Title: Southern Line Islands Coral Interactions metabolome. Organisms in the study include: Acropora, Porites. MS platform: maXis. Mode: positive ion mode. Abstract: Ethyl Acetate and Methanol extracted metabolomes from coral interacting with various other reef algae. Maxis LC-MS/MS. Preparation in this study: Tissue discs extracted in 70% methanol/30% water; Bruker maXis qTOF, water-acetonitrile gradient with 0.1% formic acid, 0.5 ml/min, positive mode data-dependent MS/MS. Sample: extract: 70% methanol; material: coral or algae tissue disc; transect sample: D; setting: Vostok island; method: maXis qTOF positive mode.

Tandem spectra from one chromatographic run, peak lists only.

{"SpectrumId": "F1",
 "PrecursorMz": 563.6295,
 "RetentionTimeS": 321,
 "x": [208.202, 231.126, 250.285, 251.295, 253.215, 254.283, 261.208, 277.226, 288.970, 293.263, 298.306, 299.049, 318.358, 333.289, 336.283, 336.331, 342.952, 345.347, 412.112, 426.849, 436.743, 502.167, 505.213, 518.226, 561.398, 561.483, 561.634, 563.626],
 "int": [0.07, 0.08, 0.07, 0.07, 0.08, 0.08, 0.09, 0.06, 0.07, 0.06, 0.11, 0.07, 0.08, 0.07, 0.10, 0.09, 0.07, 0.07, 0.09, 0.09, 0.08, 0.07, 0.07, 0.07, 0.08, 0.07, 0.10, 1.00]}

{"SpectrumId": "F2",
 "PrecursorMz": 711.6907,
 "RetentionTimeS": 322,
 "x": [159.040, 241.251, 265.829, 297.297, 298.333, 306.983, 344.225, 380.016, 391.148, 404.355, 437.388, 437.471, 438.391, 440.399, 485.360, 494.511, 514.978, 531.381, 542.469, 586.344, 611.105, 614.110, 627.630, 637.105, 641.852, 645.473, 662.530, 664.663],
 "int": [0.15, 0.17, 0.15, 0.17, 0.15, 0.12, 0.12, 0.12, 0.10, 0.13, 1.00, 0.23, 0.53, 0.14, 0.12, 0.13, 0.12, 0.12, 0.10, 0.17, 0.12, 0.15, 0.11, 0.11, 0.20, 0.12, 0.16, 0.12]}

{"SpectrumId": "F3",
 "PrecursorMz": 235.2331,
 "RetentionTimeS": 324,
 "x": [82.042, 93.106, 105.115, 107.100, 116.017, 116.983, 119.142, 133.014, 136.982, 137.155, 139.094, 147.103, 157.995, 158.997, 160.976, 164.087, 169.043, 179.007, 187.985, 205.109, 209.019, 217.034],
 "int": [0.37, 0.19, 0.46, 0.40, 0.36, 0.35, 0.48, 0.40, 0.52, 0.32, 0.39, 0.59, 0.43, 0.47, 0.32, 0.51, 0.20, 0.33, 0.46, 0.26, 0.32, 1.00]}

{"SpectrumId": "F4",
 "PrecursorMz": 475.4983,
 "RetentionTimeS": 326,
 "x": [135.106, 173.167, 183.112, 201.067, 203.186, 225.176, 225.236, 247.286, 250.288, 251.289, 282.009, 291.259, 294.109, 302.079, 317.304, 365.213, 370.960, 390.294, 394.461, 395.403, 401.183, 402.679, 405.388, 408.114, 408.830, 425.112, 428.010, 442.900],
 "int": [0.25, 0.25, 0.15, 0.16, 0.16, 0.25, 0.24, 0.17, 1.00, 0.20, 0.24, 0.17, 0.17, 0.20, 0.20, 0.20, 0.15, 0.17, 0.19, 0.18, 0.20, 0.25, 0.17, 0.17, 0.23, 0.25, 0.16, 0.18]}

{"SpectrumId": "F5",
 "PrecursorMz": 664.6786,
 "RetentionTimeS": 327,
 "x": [159.035, 264.960, 267.157, 295.305, 325.314, 343.402, 349.288, 375.035, 391.057, 416.082, 437.389, 438.385, 439.401, 456.228, 461.849, 465.020, 478.992, 488.817, 493.533, 513.015, 518.525, 530.102, 531.000, 555.270, 564.553, 569.482, 597.239, 607.665],
 "int": [0.34, 0.31, 0.22, 0.22, 0.24, 0.21, 0.22, 0.24, 0.30, 0.26, 0.99, 1.00, 0.23, 0.31, 0.35, 0.20, 0.37, 0.25, 0.24, 0.30, 0.34, 0.24, 0.28, 0.35, 0.21, 0.25, 0.21, 0.24]}

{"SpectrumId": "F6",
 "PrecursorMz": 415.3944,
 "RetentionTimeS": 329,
 "x": [81.962, 107.132, 119.136, 133.119, 135.140, 146.158, 161.130, 164.154, 185.108, 206.897, 212.219, 223.015, 231.177, 250.293, 260.999, 265.128, 267.203, 267.968, 273.233, 278.982, 282.015, 298.161, 299.066, 306.300, 336.006, 346.285, 352.674, 371.025],
 "int": [0.23, 0.23, 1.00, 0.26, 0.31, 0.22, 0.23, 0.24, 0.26, 0.32, 0.24, 0.31, 0.24, 0.23, 0.23, 0.26, 0.24, 0.29, 0.25, 0.27, 0.25, 0.26, 0.27, 0.25, 0.24, 0.29, 0.26, 0.26]}

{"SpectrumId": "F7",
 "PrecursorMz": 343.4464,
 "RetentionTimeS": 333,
 "x": [99.122, 105.125, 107.095, 123.129, 135.138, 140.995, 157.041, 166.994, 175.986, 179.076, 183.150, 204.027, 209.157, 219.183, 229.220, 233.249, 237.208, 239.917, 240.265, 267.252, 273.286, 277.027, 293.062, 299.186, 302.369, 317.343, 335.054, 341.384],
 "int": [0.62, 0.60, 0.87, 0.82, 0.62, 0.80, 0.55, 0.82, 0.73, 0.47, 0.32, 0.62, 0.55, 0.58, 0.40, 0.43, 0.55, 1.00, 0.52, 0.47, 0.38, 0.75, 0.67, 0.80, 0.53, 0.68, 0.40, 0.87]}

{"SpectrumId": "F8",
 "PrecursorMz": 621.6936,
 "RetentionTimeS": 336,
 "x": [118.007, 129.144, 137.115, 155.141, 166.169, 209.177, 235.241, 333.308, 369.336, 408.500, 431.170, 433.127, 437.392, 438.394, 454.491, 460.037, 467.383, 469.007, 499.040, 504.972, 533.476, 539.959, 544.246, 544.989, 553.175, 557.801, 618.998, 621.695],
 "int": [0.11, 0.07, 0.06, 0.08, 0.09, 0.07, 0.06, 0.09, 0.07, 0.06, 0.10, 0.07, 0.16, 0.09, 0.06, 0.09, 0.08, 0.08, 0.06, 0.06, 0.06, 0.05, 0.07, 0.06, 0.07, 0.08, 0.06, 1.00]}

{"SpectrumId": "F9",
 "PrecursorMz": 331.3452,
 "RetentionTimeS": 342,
 "x": [149.017, 156.109, 170.986, 171.070, 193.239, 212.930, 217.013, 219.115, 245.988, 247.242, 249.277, 253.012, 291.055, 325.706, 329.200, 329.332, 331.350],
 "int": [0.71, 0.24, 0.55, 0.60, 0.71, 0.53, 0.60, 0.59, 1.00, 0.50, 0.78, 0.66, 0.29, 0.59, 0.72, 0.69, 0.60]}

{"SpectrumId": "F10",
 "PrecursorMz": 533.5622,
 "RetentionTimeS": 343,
 "x": [95.128, 195.106, 219.258, 223.227, 233.279, 243.032, 245.227, 275.251, 284.058, 289.292, 338.254, 339.397, 343.306, 348.340, 358.123, 359.374, 359.839, 378.226, 385.011, 400.980, 430.340, 435.085, 437.381, 448.009, 455.161, 464.475, 465.346, 533.566],
 "int": [0.40, 0.43, 0.35, 0.43, 0.32, 0.37, 0.38, 0.41, 0.44, 0.44, 0.43, 0.32, 0.36, 0.32, 0.40, 0.37, 0.46, 0.32, 0.52, 0.39, 0.45, 0.34, 0.32, 0.36, 0.38, 0.32, 0.35, 1.00]}

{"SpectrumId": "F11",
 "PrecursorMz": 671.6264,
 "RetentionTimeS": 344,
 "x": [135.176, 164.164, 167.138, 217.016, 262.229, 291.239, 331.301, 344.801, 361.343, 377.351, 406.262, 437.383, 438.393, 439.393, 441.138, 454.270, 494.971, 515.032, 525.100, 527.022, 539.427, 588.520, 609.192, 643.416, 648.531, 668.754, 669.609, 671.628],
 "int": [0.39, 0.40, 0.33, 0.41, 0.30, 0.41, 0.33, 0.38, 0.38, 0.29, 0.45, 0.89, 1.00, 0.42, 0.37, 0.41, 0.29, 0.31, 0.33, 0.44, 0.33, 0.30, 0.31, 0.31, 0.35, 0.41, 0.40, 0.41]}

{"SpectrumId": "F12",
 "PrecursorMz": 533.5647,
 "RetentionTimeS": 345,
 "x": [135.051, 195.197, 196.175, 223.161, 234.207, 291.001, 306.255, 315.317, 315.711, 324.041, 331.345, 333.370, 349.020, 351.009, 353.123, 382.091, 384.999, 391.148, 395.811, 417.439, 419.385, 423.009, 425.305, 435.965, 437.438, 473.051, 516.542, 533.569],
 "int": [0.30, 0.29, 0.31, 0.29, 0.32, 0.31, 0.31, 0.40, 0.42, 0.35, 0.38, 0.30, 0.42, 0.28, 0.32, 0.30, 0.35, 0.37, 0.29, 0.37, 0.32, 0.35, 0.33, 0.39, 0.43, 0.30, 0.31, 1.00]}

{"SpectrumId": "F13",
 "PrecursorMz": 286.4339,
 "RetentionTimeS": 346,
 "x": [50.990, 102.025, 106.130, 115.035, 116.107, 146.156, 150.957, 158.178, 161.150, 170.955, 183.147, 184.197, 185.195, 185.984, 186.177, 199.020, 212.202, 214.038, 215.211, 217.038, 219.180, 228.176, 235.058, 261.050, 261.160, 271.197, 284.320],
 "int": [0.55, 0.10, 0.67, 0.27, 0.76, 0.63, 0.55, 0.31, 0.63, 0.98, 0.86, 1.00, 0.71, 0.20, 0.78, 0.67, 0.90, 0.55, 0.27, 0.80, 0.57, 0.86, 0.98, 0.71, 0.25, 0.78, 0.57]}

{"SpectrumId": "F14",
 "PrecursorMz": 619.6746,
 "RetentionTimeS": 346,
 "x": [164.986, 291.055, 314.266, 395.031, 396.893, 410.369, 410.470, 412.218, 420.495, 424.123, 429.168, 437.381, 438.378, 438.538, 454.474, 459.196, 459.252, 469.072, 473.302, 485.193, 507.475, 517.189, 529.447, 548.065, 555.026, 575.512, 616.594, 619.682],
 "int": [0.29, 0.31, 0.33, 0.29, 0.42, 0.29, 0.26, 0.28, 0.30, 0.29, 0.39, 1.00, 0.34, 0.31, 0.44, 0.29, 0.25, 0.26, 0.36, 0.24, 0.30, 0.24, 0.29, 0.27, 0.26, 0.27, 0.26, 0.74]}

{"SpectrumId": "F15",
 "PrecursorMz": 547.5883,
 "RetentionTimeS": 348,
 "x": [167.215, 253.170, 275.059, 291.038, 300.258, 313.251, 323.318, 335.302, 338.393, 341.387, 361.445, 390.023, 397.035, 409.962, 413.350, 413.435, 419.112, 419.467, 437.395, 439.222, 439.392, 453.206, 457.394, 462.302, 462.748, 486.496, 494.980, 545.477],
 "int": [0.49, 0.69, 0.45, 0.56, 0.48, 0.53, 0.48, 0.51, 0.43, 0.48, 0.47, 0.66, 0.64, 0.55, 0.56, 0.45, 0.83, 0.44, 1.00, 0.48, 0.44, 0.55, 0.43, 0.64, 0.56, 0.57, 0.44, 0.49]}

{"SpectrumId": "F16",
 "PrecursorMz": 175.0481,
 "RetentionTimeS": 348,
 "x": [116.983, 122.001, 122.111, 127.020, 139.014, 141.021, 141.132, 143.147, 157.031, 157.155, 175.046],
 "int": [0.31, 0.10, 0.28, 0.11, 0.66, 0.16, 0.59, 0.48, 0.29, 0.31, 1.00]}

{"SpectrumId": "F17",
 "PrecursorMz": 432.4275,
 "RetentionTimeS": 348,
 "x": [92.920, 119.134, 148.136, 175.226, 187.164, 193.167, 197.997, 201.253, 203.175, 213.020, 235.259, 240.966, 257.982, 261.015, 277.292, 281.959, 283.961, 287.258, 289.018, 294.236, 306.182, 318.348, 318.966, 323.082, 358.206, 363.029, 375.035, 385.117],
 "int": [0.32, 1.00, 0.39, 0.35, 0.35, 0.35, 0.33, 0.33, 0.45, 0.35, 0.32, 0.34, 0.36, 0.40, 0.33, 0.40, 0.54, 0.31, 0.35, 0.37, 0.41, 0.34, 0.31, 0.36, 0.32, 0.37, 0.35, 0.41]}

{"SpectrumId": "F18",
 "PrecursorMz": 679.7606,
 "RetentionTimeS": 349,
 "x": [131.140, 144.151, 223.018, 307.332, 320.301, 324.328, 354.179, 421.414, 433.107, 437.388, 438.385, 451.030, 475.005, 479.462, 512.952, 529.369, 533.922, 542.015, 548.014, 560.205, 567.048, 580.479, 613.548, 633.238, 664.104, 676.576, 677.658, 679.762],
 "int": [0.24, 0.34, 0.26, 0.31, 0.23, 0.26, 0.23, 0.25, 0.20, 0.41, 0.38, 0.23, 0.31, 0.20, 0.21, 0.30, 0.22, 0.22, 0.24, 0.26, 0.24, 0.23, 0.23, 0.24, 0.22, 0.34, 0.22, 1.00]}

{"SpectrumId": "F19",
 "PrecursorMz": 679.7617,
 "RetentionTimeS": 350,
 "x": [227.049, 289.282, 313.321, 315.672, 328.077, 353.426, 375.440, 378.017, 387.405, 393.359, 409.478, 431.129, 431.968, 437.390, 438.378, 480.749, 486.325, 488.580, 498.991, 516.456, 574.500, 581.957, 582.115, 589.511, 601.552, 617.034, 676.658, 679.765],
 "int": [0.11, 0.11, 0.14, 0.20, 0.13, 0.14, 0.13, 0.12, 0.14, 0.12, 0.14, 0.14, 0.12, 0.37, 0.15, 0.20, 0.16, 0.11, 0.12, 0.12, 0.10, 0.10, 0.12, 0.15, 0.13, 0.10, 0.12, 1.00]}

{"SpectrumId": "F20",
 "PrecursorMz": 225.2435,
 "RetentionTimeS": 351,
 "x": [59.946, 99.005, 101.988, 105.012, 111.142, 114.014, 116.012, 117.026, 121.004, 121.088, 121.114, 122.012, 123.001, 127.020, 139.026, 139.087, 141.144, 143.001, 154.012, 157.048, 159.078, 165.992, 167.033, 170.030, 172.986, 175.060, 179.009, 189.083],
 "int": [0.33, 0.34, 0.25, 0.46, 0.21, 0.36, 0.38, 0.29, 0.51, 0.55, 0.08, 0.36, 0.09, 0.29, 1.00, 0.29, 0.17, 0.48, 0.44, 0.38, 0.39, 0.27, 0.32, 0.25, 0.35, 0.29, 0.29, 0.28]}

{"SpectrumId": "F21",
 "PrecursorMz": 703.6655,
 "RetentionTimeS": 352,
 "x": [135.113, 175.224, 220.798, 242.294, 266.806, 289.306, 306.053, 330.284, 377.398, 401.103, 401.243, 424.246, 437.392, 438.390, 439.334, 439.392, 440.390, 453.369, 453.409, 463.039, 538.628, 578.275, 608.598, 608.745, 614.095, 651.353, 675.215, 700.665],
 "int": [0.13, 0.12, 0.12, 0.12, 0.16, 0.13, 0.12, 0.13, 0.15, 0.21, 0.12, 0.17, 1.00, 0.57, 0.15, 0.19, 0.12, 0.15, 0.15, 0.16, 0.13, 0.15, 0.13, 0.14, 0.16, 0.13, 0.12, 0.13]}

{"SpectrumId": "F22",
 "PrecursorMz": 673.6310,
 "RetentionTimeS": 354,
 "x": [117.141, 135.118, 175.208, 188.233, 233.273, 289.275, 361.370, 372.008, 390.137, 421.414, 432.399, 436.872, 437.389, 438.388, 447.680, 470.224, 477.138, 482.173, 499.596, 548.541, 562.115, 574.533, 581.558, 610.586, 613.543, 651.628, 671.604, 673.637],
 "int": [0.29, 0.40, 0.26, 0.34, 0.33, 0.29, 0.29, 0.31, 0.41, 0.41, 0.27, 0.26, 1.00, 0.39, 0.37, 0.30, 0.34, 0.31, 0.36, 0.26, 0.32, 0.34, 0.31, 0.36, 0.32, 0.33, 0.27, 0.26]}

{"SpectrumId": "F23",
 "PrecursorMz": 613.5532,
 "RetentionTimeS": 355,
 "x": [142.999, 181.159, 189.245, 203.229, 289.282, 291.252, 305.343, 315.202, 323.329, 328.297, 333.206, 338.203, 347.327, 353.265, 373.199, 405.260, 427.516, 437.396, 447.053, 473.674, 474.515, 475.062, 507.010, 511.285, 513.520, 610.672, 611.543, 613.554],
 "int": [0.92, 0.41, 0.50, 0.43, 0.38, 0.53, 0.35, 0.53, 0.39, 0.41, 0.38, 0.37, 0.38, 0.34, 0.34, 0.34, 0.41, 1.00, 0.35, 0.37, 0.46, 0.43, 0.37, 0.41, 0.36, 0.35, 0.38, 0.90]}

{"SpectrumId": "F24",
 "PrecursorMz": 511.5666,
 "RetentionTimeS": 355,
 "x": [112.133, 121.162, 134.162, 147.178, 175.226, 188.233, 199.158, 230.252, 247.276, 264.215, 277.299, 279.274, 291.320, 307.255, 339.005, 367.052, 378.176, 417.049, 417.126, 424.394, 437.376, 450.122, 456.160, 468.555, 471.303, 508.756, 509.496, 511.569],
 "int": [0.28, 0.36, 0.23, 0.20, 0.37, 0.27, 0.25, 0.24, 0.19, 0.24, 0.32, 0.24, 0.24, 0.28, 0.23, 0.30, 0.22, 0.30, 0.20, 0.21, 0.34, 0.24, 0.25, 0.20, 0.20, 0.22, 1.00, 0.72]}

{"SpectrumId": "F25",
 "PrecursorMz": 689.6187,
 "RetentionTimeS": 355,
 "x": [167.004, 185.019, 235.198, 305.378, 339.027, 373.425, 429.989, 436.947, 437.385, 438.390, 439.330, 439.380, 453.372, 497.246, 523.450, 529.570, 534.520, 553.016, 566.015, 590.729, 607.454, 607.527, 608.531, 624.060, 625.547, 661.586, 666.615, 687.675],
 "int": [0.25, 0.28, 0.26, 0.25, 0.27, 0.36, 0.37, 0.25, 1.00, 0.28, 0.30, 0.26, 0.26, 0.25, 0.27, 0.27, 0.34, 0.28, 0.30, 0.31, 0.29, 0.45, 0.28, 0.29, 0.46, 0.40, 0.28, 0.54]}

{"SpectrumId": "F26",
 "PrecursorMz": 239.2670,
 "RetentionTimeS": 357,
 "x": [52.083, 98.031, 116.115, 121.088, 121.158, 125.147, 129.004, 129.038, 133.122, 136.989, 139.085, 164.930, 165.060, 170.022, 171.177, 182.018, 182.176, 196.191, 199.096, 201.864],
 "int": [0.61, 0.26, 0.91, 0.83, 1.00, 0.72, 0.65, 0.28, 0.93, 0.94, 0.50, 0.69, 0.57, 0.89, 0.80, 0.81, 1.00, 0.30, 0.65, 0.11]}

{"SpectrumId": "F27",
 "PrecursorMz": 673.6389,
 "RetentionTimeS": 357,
 "x": [117.119, 119.133, 162.137, 167.190, 233.273, 234.991, 258.276, 261.327, 318.021, 345.171, 375.020, 390.472, 405.416, 410.502, 436.074, 437.383, 438.384, 479.000, 534.069, 549.044, 551.388, 552.248, 575.879, 576.993, 580.551, 607.150, 671.707, 673.645],
 "int": [0.19, 0.18, 0.26, 0.22, 0.21, 0.19, 0.32, 0.21, 0.21, 0.26, 0.21, 0.19, 0.19, 0.24, 0.21, 0.29, 0.24, 0.19, 0.20, 0.21, 0.20, 0.25, 0.27, 0.20, 0.19, 0.24, 0.22, 1.00]}

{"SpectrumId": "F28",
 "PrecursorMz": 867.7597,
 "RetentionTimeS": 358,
 "x": [135.065, 177.858, 178.916, 217.254, 245.180, 331.338, 361.370, 390.353, 395.407, 395.474, 453.373, 454.379, 455.377, 460.408, 490.504, 509.504, 591.881, 637.774, 638.820, 645.038, 661.015, 664.961, 687.064, 694.089, 702.563, 732.036, 744.334, 834.299],
 "int": [0.16, 0.17, 0.26, 0.17, 0.15, 0.20, 0.16, 0.19, 0.17, 0.20, 1.00, 0.36, 0.17, 0.15, 0.21, 0.16, 0.18, 0.14, 0.20, 0.16, 0.18, 0.28, 0.18, 0.22, 0.16, 0.18, 0.14, 0.17]}

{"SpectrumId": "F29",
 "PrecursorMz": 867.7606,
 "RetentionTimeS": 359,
 "x": [128.131, 227.049, 291.164, 365.373, 409.462, 417.338, 419.063, 424.824, 453.369, 454.370, 455.382, 456.390, 457.032, 457.360, 461.408, 481.190, 490.491, 509.491, 517.230, 556.565, 621.407, 673.762, 689.006, 696.498, 696.929, 709.014, 769.425, 804.732],
 "int": [0.13, 0.11, 0.11, 0.11, 0.08, 0.08, 0.12, 0.14, 1.00, 0.18, 0.18, 0.19, 0.09, 0.12, 0.11, 0.16, 0.09, 0.09, 0.11, 0.08, 0.09, 0.14, 0.13, 0.11, 0.16, 0.09, 0.12, 0.13]}

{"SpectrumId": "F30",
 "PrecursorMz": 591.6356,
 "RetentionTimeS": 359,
 "x": [119.022, 155.111, 184.151, 215.012, 215.193, 251.157, 257.257, 289.282, 307.287, 323.361, 330.107, 363.192, 399.065, 401.115, 410.042, 414.062, 414.180, 435.010, 437.390, 441.297, 463.159, 485.448, 495.485, 528.989, 530.546, 546.598, 569.534, 591.634],
 "int": [0.41, 0.41, 0.35, 0.35, 0.35, 0.34, 0.39, 0.45, 0.42, 0.45, 0.38, 0.54, 0.39, 0.36, 0.38, 0.35, 0.45, 0.37, 0.66, 0.35, 0.38, 0.35, 0.50, 0.37, 0.40, 0.35, 0.45, 1.00]}
